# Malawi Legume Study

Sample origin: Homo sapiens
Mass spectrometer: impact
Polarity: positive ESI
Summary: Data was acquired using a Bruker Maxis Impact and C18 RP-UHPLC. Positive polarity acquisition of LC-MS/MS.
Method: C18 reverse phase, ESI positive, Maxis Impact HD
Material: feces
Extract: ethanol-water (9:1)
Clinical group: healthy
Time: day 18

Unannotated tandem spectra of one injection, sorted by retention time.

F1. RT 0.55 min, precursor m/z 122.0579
strong (>30%): 122.058
weak (<5%): 110.090 103.997

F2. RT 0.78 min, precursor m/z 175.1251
strong (>30%): 175.123
medium (5-30%): 171.113 167.032 157.996 148.111 147.094 143.078 132.054 128.068 127.040

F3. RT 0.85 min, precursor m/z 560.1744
strong (>30%): 220.061 202.052
medium (5-30%): 381.111 268.941 204.046 203.057 122.095
weak (<5%): 383.106 346.071 202.022

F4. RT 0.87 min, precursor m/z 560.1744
strong (>30%): 381.110 220.063 202.052
medium (5-30%): 383.123 382.117 204.044 203.056 122.094 83.085
weak (<5%): 517.299

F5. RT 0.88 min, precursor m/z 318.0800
strong (>30%): 313.077 311.039 295.066 290.059 272.050 254.038 236.028
medium (5-30%): 172.044 170.022 153.952

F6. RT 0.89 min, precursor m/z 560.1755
strong (>30%): 381.112 202.052
medium (5-30%): 383.118 382.114 327.195 220.064 203.057 197.109 122.094 83.087

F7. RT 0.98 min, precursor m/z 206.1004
strong (>30%): 188.072 146.060
medium (5-30%): 206.100 189.070 159.093 144.082 143.073 132.082 130.069 118.067

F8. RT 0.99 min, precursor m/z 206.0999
strong (>30%): 188.071 146.060
medium (5-30%): 189.071 159.089 147.063 144.082 143.073 142.063 132.082 118.069

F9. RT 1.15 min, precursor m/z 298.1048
strong (>30%): 136.063
medium (5-30%): 296.193 296.153 261.020 253.140 219.153 183.139 171.024 137.067 118.062

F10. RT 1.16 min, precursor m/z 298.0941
strong (>30%): 136.062
medium (5-30%): 298.098 294.039 290.069 281.078 275.977 273.150 237.214 145.037 121.947

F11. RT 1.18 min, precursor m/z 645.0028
strong (>30%): 645.011 337.095
medium (5-30%): 542.604 532.793 522.797 492.041 372.840 317.052 285.921 155.124

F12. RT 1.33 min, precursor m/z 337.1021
strong (>30%): 337.106
weak (<5%): 323.095 315.034 304.932 268.918 210.082 206.121 177.890 154.938 149.037

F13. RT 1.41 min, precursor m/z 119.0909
strong (>30%): 101.927 96.992 78.987

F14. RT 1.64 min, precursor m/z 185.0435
strong (>30%): 162.032
medium (5-30%): 171.038 160.036 153.024 151.026
weak (<5%): 181.950 161.015 149.034 142.067 126.045

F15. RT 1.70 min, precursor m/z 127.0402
strong (>30%): 127.039
medium (5-30%): 102.971 84.960
weak (<5%): 88.954 83.082

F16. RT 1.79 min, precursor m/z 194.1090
strong (>30%): 183.041 176.036 173.028 170.949 170.104 152.034 135.045 133.935 118.918 103.043

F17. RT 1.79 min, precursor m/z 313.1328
strong (>30%): 149.057
medium (5-30%): 313.135 303.188 260.012 221.039 188.076 160.079 150.077 136.076 84.081

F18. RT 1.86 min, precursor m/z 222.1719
strong (>30%): 222.174 163.125
medium (5-30%): 177.114 169.068 166.137 164.127 139.086 124.079 120.979 99.118

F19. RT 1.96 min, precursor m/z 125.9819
strong (>30%): 102.970 84.960
medium (5-30%): 112.965 89.041 85.963

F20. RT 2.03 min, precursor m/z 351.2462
strong (>30%): 351.247 206.117
medium (5-30%): 349.137 333.215 332.234 324.050 256.977 128.112 114.043 107.047

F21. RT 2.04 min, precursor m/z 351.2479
strong (>30%): 351.244 206.118
medium (5-30%): 349.188 342.191 297.058 249.117 249.039 207.121 185.172 149.059

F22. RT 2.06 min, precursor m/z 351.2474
strong (>30%): 351.248 206.118
medium (5-30%): 334.241 291.097 215.109 207.119 178.087 165.049 149.061 128.110

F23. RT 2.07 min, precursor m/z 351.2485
strong (>30%): 351.246 206.118
medium (5-30%): 349.135 333.217 319.098 287.886 234.008 207.124 185.166 149.060

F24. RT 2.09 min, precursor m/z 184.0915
strong (>30%): 184.091
medium (5-30%): 182.048 170.063 169.068 152.041 142.987 142.956 141.959 131.977 113.963

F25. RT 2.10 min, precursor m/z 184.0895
strong (>30%): 184.091
medium (5-30%): 177.984 169.069 162.051 159.968 131.975 129.024
weak (<5%): 133.982 115.984 113.964

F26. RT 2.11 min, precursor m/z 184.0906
strong (>30%): 184.091
medium (5-30%): 169.066 159.970 152.018 141.961 137.095 131.971 128.030 113.965 97.966

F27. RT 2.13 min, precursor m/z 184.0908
strong (>30%): 184.091
medium (5-30%): 179.944 177.117 169.066 161.076 159.966 131.973 123.024 113.965 97.971

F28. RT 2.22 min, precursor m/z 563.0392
strong (>30%): 293.015
medium (5-30%): 344.995 311.027 295.015 294.017 292.967 271.030 271.012
weak (<5%): 355.211 256.982

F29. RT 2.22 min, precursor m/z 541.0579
strong (>30%): 271.031 156.011
medium (5-30%): 462.258 294.065 273.028 269.126 155.985
weak (<5%): 322.041 271.084 116.021

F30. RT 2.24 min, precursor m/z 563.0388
strong (>30%): 293.013
medium (5-30%): 334.040 295.016 294.015
weak (<5%): 363.978 363.018 311.019 194.994

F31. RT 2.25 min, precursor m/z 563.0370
strong (>30%): 293.014
medium (5-30%): 485.025 465.558 407.078 311.028 295.011 264.152 258.025 134.098 85.028

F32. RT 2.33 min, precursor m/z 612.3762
strong (>30%): 118.085
medium (5-30%): 612.373 610.174 496.301 495.296 456.479 389.998 238.860 190.049 162.998

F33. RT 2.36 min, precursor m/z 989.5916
strong (>30%): 495.299
medium (5-30%): 950.920 700.968 643.970 544.159 497.306 496.301 495.223 424.173 407.224

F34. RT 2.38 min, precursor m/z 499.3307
strong (>30%): 496.301
medium (5-30%): 499.331 497.302 467.270 225.089
weak (<5%): 480.278 479.277 468.282 206.117 129.139

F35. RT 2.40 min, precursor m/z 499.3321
strong (>30%): 499.329 497.301 496.301
medium (5-30%): 467.274 254.088 241.040 226.098 225.089 185.127 156.120

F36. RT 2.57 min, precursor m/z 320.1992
strong (>30%): 320.197
medium (5-30%): 302.187 291.098 260.806 252.929 201.050 178.085 175.112 146.060 117.072

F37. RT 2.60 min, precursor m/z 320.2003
strong (>30%): 320.197
medium (5-30%): 318.208 318.143 315.151 271.060 199.966 182.082 164.069 145.081 124.076

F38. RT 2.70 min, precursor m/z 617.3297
strong (>30%): 617.329 540.007 477.983 475.994 415.977 393.971 331.956 274.934 267.939 245.935

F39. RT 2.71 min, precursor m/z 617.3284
strong (>30%): 617.333 540.009 478.001 413.979 373.965 351.964 331.955 289.946 265.943 245.934

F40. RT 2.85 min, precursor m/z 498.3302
strong (>30%): 215.139
medium (5-30%): 495.310 438.062 268.898 225.105 221.067 214.078 185.126 169.138 157.131

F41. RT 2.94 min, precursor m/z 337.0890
strong (>30%): 182.083
medium (5-30%): 291.177 266.076 251.135 222.939 200.142 198.113 184.085 165.105 86.098

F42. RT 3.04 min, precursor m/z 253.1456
strong (>30%): 253.144
medium (5-30%): 236.113 219.097 219.010 201.011 179.027 157.071 146.033 137.020 96.081

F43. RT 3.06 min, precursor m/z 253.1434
strong (>30%): 253.145
medium (5-30%): 236.116 230.931 230.094 218.097 184.050 156.080 153.068 116.997 112.122

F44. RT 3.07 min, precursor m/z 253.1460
strong (>30%): 253.144
medium (5-30%): 250.777 238.123 236.126 234.100 197.980 175.039 128.073 123.893 93.071

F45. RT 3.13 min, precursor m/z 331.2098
strong (>30%): 331.207
medium (5-30%): 329.194 149.057
weak (<5%): 290.951 268.020 255.049 175.027 158.112 140.069 99.975

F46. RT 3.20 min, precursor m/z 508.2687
strong (>30%): 508.263
medium (5-30%): 454.540 337.207 253.175 234.094 233.108 209.942 196.045 164.104 162.095

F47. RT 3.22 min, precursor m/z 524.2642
strong (>30%): 524.265
medium (5-30%): 517.692 482.261 465.178 464.242 446.223 376.154 308.355 280.094 161.099

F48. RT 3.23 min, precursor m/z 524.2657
strong (>30%): 524.263
medium (5-30%): 483.249 482.257 464.242 418.893 330.678 313.145 303.195 166.061 107.090

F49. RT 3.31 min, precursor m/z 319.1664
strong (>30%): 319.171 301.157 194.082 166.087 148.076
medium (5-30%): 306.165 291.173 273.165 195.087 149.082

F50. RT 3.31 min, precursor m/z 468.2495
strong (>30%): 344.174
medium (5-30%): 345.179 343.164 299.175 287.170 283.141 270.122 211.127 210.050 161.057

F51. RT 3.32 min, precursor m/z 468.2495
strong (>30%): 468.252 344.172 285.162
medium (5-30%): 401.383 349.026 345.178 345.145 271.148 212.138 211.127

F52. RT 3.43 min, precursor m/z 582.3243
strong (>30%): 582.324
medium (5-30%): 579.318 564.757 546.012 506.827 482.512 401.151 391.424 254.134 145.068

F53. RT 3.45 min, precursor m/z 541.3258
strong (>30%): 541.327 481.277 480.276
medium (5-30%): 539.280 539.246 498.036 465.459 447.668 373.015 292.952

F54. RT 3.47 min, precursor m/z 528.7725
strong (>30%): 528.773
medium (5-30%): 526.299 520.276 481.883 476.884 466.094 374.177 337.939 163.062 120.081

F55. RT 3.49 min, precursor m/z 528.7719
strong (>30%): 528.774
medium (5-30%): 507.281 482.940 476.299 457.201 412.099 407.177 334.146 199.184 159.114

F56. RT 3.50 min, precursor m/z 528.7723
strong (>30%): 528.773
medium (5-30%): 519.843 441.090 392.166 371.922 351.083 338.212 207.148 163.055 89.060

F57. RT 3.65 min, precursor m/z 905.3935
strong (>30%): 905.386
medium (5-30%): 719.000 525.004 503.672 462.047 398.930 358.107 287.707 205.173 122.033

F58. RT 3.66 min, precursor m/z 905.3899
strong (>30%): 905.401
medium (5-30%): 840.083 725.248 615.026 605.964 489.200 465.192 321.071 219.075 137.082

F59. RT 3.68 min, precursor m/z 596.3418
strong (>30%): 596.344 593.329 345.171 344.169 343.167
medium (5-30%): 594.331 549.333 468.178 270.131 239.157

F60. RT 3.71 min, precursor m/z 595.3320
strong (>30%): 592.319 344.168 343.166
medium (5-30%): 595.339 593.324 467.237 345.173 211.123
weak (<5%): 592.250 468.252

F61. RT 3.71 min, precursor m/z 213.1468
strong (>30%): 213.146
medium (5-30%): 207.018 196.095 170.035 167.954 160.075 135.120 125.070 97.065 84.959

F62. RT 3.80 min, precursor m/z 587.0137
strong (>30%): 343.165
medium (5-30%): 466.235 344.171 211.125 210.116 89.060
weak (<5%): 225.141 177.112 166.083 133.087

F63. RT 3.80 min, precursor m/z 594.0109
strong (>30%): 591.319 344.169 343.166
medium (5-30%): 592.318 467.245 164.073
weak (<5%): 466.233 133.087

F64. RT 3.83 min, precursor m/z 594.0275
strong (>30%): 591.316 343.167
medium (5-30%): 592.322 466.236 344.170
weak (<5%): 591.250 467.240 211.124 177.117 164.069

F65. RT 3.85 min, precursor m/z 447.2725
strong (>30%): 447.271
medium (5-30%): 445.226 405.992 403.232 337.100 335.983 319.130 265.996 184.034 179.070

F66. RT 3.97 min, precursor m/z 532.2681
strong (>30%): 532.266 89.060
medium (5-30%): 480.528 472.242 431.266 299.140 155.099 142.938 133.088 124.083

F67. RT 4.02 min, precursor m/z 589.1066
strong (>30%): 343.166
medium (5-30%): 345.173 344.170 221.138 177.113 164.071 133.087 124.080 102.069 89.061

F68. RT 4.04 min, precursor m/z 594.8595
strong (>30%): 591.317 344.167 343.165
medium (5-30%): 592.320 466.233 345.163 211.123 166.089 133.088 131.071

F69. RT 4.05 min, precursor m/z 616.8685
strong (>30%): 540.002 371.200 317.168 248.917 199.127 188.106 177.112 146.095 133.085 89.061

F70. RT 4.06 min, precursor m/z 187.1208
strong (>30%): 187.120
medium (5-30%): 177.015 175.091 165.074 156.082 145.921 121.027 120.023 97.966 97.031

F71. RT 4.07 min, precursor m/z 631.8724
strong (>30%): 221.137 190.124 177.112 146.094 133.086 102.068 89.059
medium (5-30%): 243.147 124.079 117.090

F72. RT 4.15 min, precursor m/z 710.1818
strong (>30%): 221.139 177.113 155.100 146.094 133.086 124.081 89.059
medium (5-30%): 265.164 199.126 102.067

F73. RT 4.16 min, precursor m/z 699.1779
strong (>30%): 221.138 188.105 177.112 133.086 102.068 89.061
medium (5-30%): 265.164 146.093 124.079 87.044

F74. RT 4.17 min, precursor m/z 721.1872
strong (>30%): 221.135 177.114 133.085 124.079 89.060 80.056
medium (5-30%): 244.149 232.132 155.099 102.069

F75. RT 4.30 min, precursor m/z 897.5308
strong (>30%): 243.149 221.137 177.110 133.085 89.059
medium (5-30%): 896.019 894.767 287.178 199.126 87.042

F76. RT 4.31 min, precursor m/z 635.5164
strong (>30%): 232.127 221.134 210.112 188.101 177.109 166.087 144.074 133.084 89.058
medium (5-30%): 124.078

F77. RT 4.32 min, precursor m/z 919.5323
strong (>30%): 919.523 265.158 221.135 177.109 133.084 102.065 89.057 87.041 80.054
medium (5-30%): 113.056

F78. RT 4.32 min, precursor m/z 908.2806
strong (>30%): 265.161 177.109 133.084 89.058
medium (5-30%): 221.135 199.120 146.090 131.068 124.077 117.089

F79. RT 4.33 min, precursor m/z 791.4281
strong (>30%): 791.430
medium (5-30%): 789.412 775.686 233.067 188.099 177.105 146.093 144.072 133.081 89.057

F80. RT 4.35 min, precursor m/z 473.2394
strong (>30%): 358.266 357.267
medium (5-30%): 375.277 357.222 161.126 147.112 133.081 124.076 89.056 80.052

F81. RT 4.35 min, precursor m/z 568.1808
strong (>30%): 177.106 146.089 133.081 124.076 89.056
medium (5-30%): 221.129 155.094 144.073 102.064 80.051

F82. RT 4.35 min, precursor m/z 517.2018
strong (>30%): 517.202 177.109 146.086 142.931 133.083 124.076 102.066 89.056
medium (5-30%): 166.086 80.051

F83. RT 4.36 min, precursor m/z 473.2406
strong (>30%): 357.267
medium (5-30%): 375.272 358.272 247.162 195.127 161.123 89.056 87.040
weak (<5%): 359.284 289.209

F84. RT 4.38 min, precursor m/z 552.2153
strong (>30%): 529.200 511.188 413.225 177.107 133.084 124.078 102.066 89.058 80.053
medium (5-30%): 431.239

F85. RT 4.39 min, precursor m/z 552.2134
strong (>30%): 530.204 529.200 413.224 177.108 133.082 89.058
medium (5-30%): 511.195 493.185 431.236 124.078

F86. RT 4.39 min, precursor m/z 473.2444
strong (>30%): 358.272 357.270
medium (5-30%): 375.274 359.273 289.215 195.130 175.143 146.092 133.082 89.057

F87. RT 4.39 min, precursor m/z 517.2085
strong (>30%): 517.211 177.111 142.935 133.082 102.066 89.058 87.041
medium (5-30%): 168.110 124.079 80.051

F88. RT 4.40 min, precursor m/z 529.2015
strong (>30%): 188.097 177.107 168.103 146.093 133.083 124.076 102.065 89.057 80.052
medium (5-30%): 221.133

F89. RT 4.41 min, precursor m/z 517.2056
strong (>30%): 517.209 177.107 142.934 133.083 89.057
medium (5-30%): 202.098 146.094 143.066 124.081 102.065

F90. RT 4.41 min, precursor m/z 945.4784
strong (>30%): 358.271 357.271
medium (5-30%): 401.005 359.276 339.261 133.082
weak (<5%): 941.479 841.250 357.214 209.153

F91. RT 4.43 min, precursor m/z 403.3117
strong (>30%): 403.312 385.302
medium (5-30%): 386.301 367.285 349.284 255.200 253.190 241.189 199.143 147.113

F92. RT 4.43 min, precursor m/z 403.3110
strong (>30%): 403.311 385.301
medium (5-30%): 386.302 368.293 367.293 257.183 253.186 227.170 145.099 129.088

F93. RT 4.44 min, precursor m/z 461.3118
strong (>30%): 461.315
medium (5-30%): 458.810 441.802 387.225 376.425 304.094 289.948 284.300 201.976 148.067

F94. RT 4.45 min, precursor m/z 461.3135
strong (>30%): 461.316
medium (5-30%): 458.309 445.664 409.268 359.104 283.968 216.139 159.117 133.965 133.083

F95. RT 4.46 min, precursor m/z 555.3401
strong (>30%): 374.268 373.263 356.258 355.254
medium (5-30%): 530.205 529.199 391.278 133.084 124.077 89.058

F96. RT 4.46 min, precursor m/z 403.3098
strong (>30%): 403.316 385.302
medium (5-30%): 386.305 259.203 253.194 213.165 159.113 145.100 129.088 129.067

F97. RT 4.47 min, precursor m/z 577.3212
strong (>30%): 577.323
medium (5-30%): 251.080 232.126 177.110 177.090 168.100 133.084 124.073 89.057 80.052

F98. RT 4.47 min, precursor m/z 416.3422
strong (>30%): 416.345
medium (5-30%): 398.333 376.109 337.173 273.211 255.204 165.983 119.995 100.072 96.076

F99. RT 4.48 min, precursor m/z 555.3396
strong (>30%): 373.266 355.256
medium (5-30%): 529.205 511.191 413.225 391.274 374.271 356.261 133.084 102.065

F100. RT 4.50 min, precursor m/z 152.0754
strong (>30%): 138.065 129.059
medium (5-30%): 150.078 142.063 141.065 138.025 135.992 133.052 126.038 117.042

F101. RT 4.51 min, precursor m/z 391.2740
strong (>30%): 356.257 355.256
medium (5-30%): 391.277 373.263 213.157 207.134 159.111 145.097 133.098
weak (<5%): 374.273

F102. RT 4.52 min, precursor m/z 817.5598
strong (>30%): 817.559 373.264 355.254
medium (5-30%): 799.550 391.275 374.267 356.258 337.244
weak (<5%): 800.553 357.260

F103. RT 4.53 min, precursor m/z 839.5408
strong (>30%): 431.266
medium (5-30%): 839.541 449.276 432.269 356.258 355.255
weak (<5%): 632.398 465.240 433.273 373.265

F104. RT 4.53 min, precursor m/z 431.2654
strong (>30%): 431.266
medium (5-30%): 356.256 355.256
weak (<5%): 429.221 412.212 411.210 395.188 393.200 357.254 254.205

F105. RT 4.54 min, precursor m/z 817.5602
strong (>30%): 817.561 373.265 355.255
medium (5-30%): 800.557 799.552 391.274 374.268 356.258
weak (<5%): 245.148 213.158

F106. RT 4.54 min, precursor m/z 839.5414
strong (>30%): 431.267
medium (5-30%): 839.543 449.275 433.273 432.270 356.258 355.253
weak (<5%): 632.396 374.267 373.266

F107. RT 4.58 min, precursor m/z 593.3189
strong (>30%): 303.164 180.098
medium (5-30%): 593.318 591.301 468.238 344.168 343.159 304.165 181.101 164.068

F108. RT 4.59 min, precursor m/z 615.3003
strong (>30%): 615.299 325.148 313.144 202.079
medium (5-30%): 490.225 447.160 414.224 314.147 303.160 180.098

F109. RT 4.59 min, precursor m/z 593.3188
strong (>30%): 303.163 180.098
medium (5-30%): 593.318 469.242 468.238 344.164 343.157 304.166 181.101
weak (<5%): 591.301

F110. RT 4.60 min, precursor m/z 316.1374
strong (>30%): 303.168 240.048 180.098 149.058
medium (5-30%): 258.057 228.140 222.037 196.058 188.057 121.084

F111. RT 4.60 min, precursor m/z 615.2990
strong (>30%): 615.298 325.146 313.147
medium (5-30%): 413.229 326.143 314.151 202.081 146.052 133.083 124.074

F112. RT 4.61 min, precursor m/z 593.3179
strong (>30%): 303.163 180.098
medium (5-30%): 593.318 468.237 344.162 343.157 304.167 181.101
weak (<5%): 469.240 164.068

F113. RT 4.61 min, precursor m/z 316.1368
strong (>30%): 180.098 149.057
medium (5-30%): 316.137 311.690 304.163 303.165 242.063 240.049 150.063 138.090

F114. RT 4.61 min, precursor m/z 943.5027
strong (>30%): 943.502 441.361 423.354 203.176 141.015
medium (5-30%): 635.410 617.384 221.184 217.186 159.026

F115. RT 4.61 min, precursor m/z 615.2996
strong (>30%): 615.298 511.192 325.145 313.145
medium (5-30%): 529.201 431.236 413.225 314.149 202.077 133.081

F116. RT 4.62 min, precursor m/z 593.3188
strong (>30%): 303.164 180.098
medium (5-30%): 593.319 591.305 468.239 344.162 343.157 304.166 181.102 124.073

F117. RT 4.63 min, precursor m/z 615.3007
strong (>30%): 615.303
medium (5-30%): 552.219 529.184 511.190 493.188 431.236 325.146 313.143 190.075 133.083

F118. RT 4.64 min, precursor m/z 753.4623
strong (>30%): 441.364 424.359 423.353
medium (5-30%): 735.448 442.363 295.096 259.073 219.171 145.049 133.046
